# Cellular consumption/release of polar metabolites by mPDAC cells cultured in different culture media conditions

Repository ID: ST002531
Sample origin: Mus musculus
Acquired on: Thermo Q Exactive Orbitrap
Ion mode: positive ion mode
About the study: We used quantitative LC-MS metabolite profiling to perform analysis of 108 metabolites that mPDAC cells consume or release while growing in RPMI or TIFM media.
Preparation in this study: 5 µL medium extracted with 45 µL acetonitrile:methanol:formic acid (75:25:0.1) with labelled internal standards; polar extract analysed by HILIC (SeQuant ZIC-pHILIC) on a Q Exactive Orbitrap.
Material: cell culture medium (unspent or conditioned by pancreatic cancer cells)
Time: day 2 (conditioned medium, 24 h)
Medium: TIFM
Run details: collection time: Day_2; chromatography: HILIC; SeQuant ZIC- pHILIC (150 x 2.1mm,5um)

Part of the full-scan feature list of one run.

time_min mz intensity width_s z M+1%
5.04 203.092 1.1e5 20 - -
5.04 570.459 6.4e4 14 - -
5.06 114.091 1.8e5 16 - -
5.06 114.036 1.7e5 5 - -
5.06 438.380 1.7e5 50 - -
5.06 156.139 9.6e4 16 - -
5.06 648.462 9.5e4 7 - -
5.06 188.457 7.9e4 6 - -
5.08 114.048 3.1e5 15 - -
5.08 139.067 2.5e5 14 - -
5.08 217.119 1.5e5 18 - -
5.08 322.911 1.3e5 24 - -
5.10 114.061 8.6e5 8 - -
5.10 155.093 6.9e5 18 - -
5.10 114.083 4.7e5 11 - -
5.10 128.954 3.3e5 54 - -
5.10 246.115 1.9e5 19 - -
5.10 84.064 1.5e5 20 - -
5.10 159.577 1.4e5 11 - -
5.10 245.197 1.4e5 14 - -
5.10 309.152 1.3e5 13 - -
5.10 301.951 1.2e5 14 - -
5.10 152.022 1.2e5 6 - -
5.10 407.266 1.2e5 10 - -
5.10 152.946 1.2e5 8 - -
5.10 506.433 1.1e5 19 - -
5.10 162.562 1.1e5 20 - -
5.10 136.105 1.0e5 10 - -
5.10 74.852 8.9e4 11 - -
5.10 87.603 8.8e4 7 - -
5.10 82.048 8.4e4 19 - -
5.12 352.199 6.0e5 21 - -
5.12 116.079 4.0e5 13 - -
5.12 342.208 2.7e5 14 - -
5.12 177.075 2.6e5 12 - -
5.12 324.092 2.3e5 19 - -
5.12 224.262 1.6e5 5 - -
5.12 586.856 1.6e5 11 - -
5.12 865.331 1.5e5 19 - -
5.12 360.179 1.3e5 19 - -
5.12 98.002 1.3e5 6 - -
5.12 394.353 1.2e5 37 - -
5.12 133.073 1.1e5 17 - -
5.12 128.709 1.1e5 21 - -
5.12 109.809 1.1e5 17 - -
5.12 119.962 1.1e5 12 - -
5.12 541.368 1.0e5 19 - -
5.12 237.906 1.0e5 17 - -
5.12 85.199 1.0e5 7 - -
5.12 279.160 9.7e4 11 - -
5.12 72.699 8.0e4 27 - -
5.12 73.611 7.8e4 12 - -
5.12 74.225 7.7e4 19 - -
5.12 74.224 7.0e4 15 - -
5.14 451.402 7.3e5 20 1 29
5.14 202.108 7.1e5 19 - -
5.14 231.141 4.4e5 11 - -
5.14 183.116 3.7e5 13 - -
5.14 89.090 2.9e5 15 - -
5.14 423.998 2.6e5 10 - -
5.14 159.574 2.2e5 10 - -
5.14 332.186 2.1e5 17 - -
5.14 300.279 2.0e5 12 - -
5.14 454.421 2.0e5 13 - -
5.14 271.362 1.9e5 12 - -
5.14 158.112 1.8e5 12 - -
5.14 188.445 1.8e5 13 - -
5.14 229.139 1.7e5 10 - -
5.14 586.866 1.5e5 11 - -
5.14 216.328 1.4e5 14 - -
5.14 482.406 1.3e5 48 - -
5.14 104.427 1.3e5 13 - -
5.14 221.039 1.3e5 15 - -
5.14 99.043 1.3e5 13 - -
5.14 144.158 1.2e5 12 - -
5.14 165.626 1.2e5 15 - -
5.14 197.556 1.2e5 15 - -
5.14 184.731 1.2e5 14 - -
5.14 784.871 1.1e5 7 - -
5.14 158.611 1.1e5 15 - -
5.14 85.261 1.0e5 15 - -
5.14 90.043 1.0e5 7 - -
5.14 81.562 1.0e5 15 - -
5.14 103.912 9.1e4 13 - -
5.14 71.804 9.0e4 11 - -
5.14 86.032 8.2e4 8 - -
5.16 159.516 4.2e5 10 - -
5.16 166.073 3.1e5 20 - -
5.16 274.275 3.1e5 54 - -
5.16 218.139 2.8e5 17 - -
5.16 228.145 2.5e5 15 - -
5.16 249.108 2.5e5 11 - -
5.16 662.514 1.9e5 10 - -
5.16 350.415 1.8e5 14 - -
5.16 504.344 1.6e5 17 - -
5.16 159.457 1.5e5 17 - -
5.16 92.482 1.4e5 15 - -
5.16 294.446 1.4e5 18 - -
5.16 700.627 1.4e5 20 - -
5.16 469.815 1.3e5 10 - -
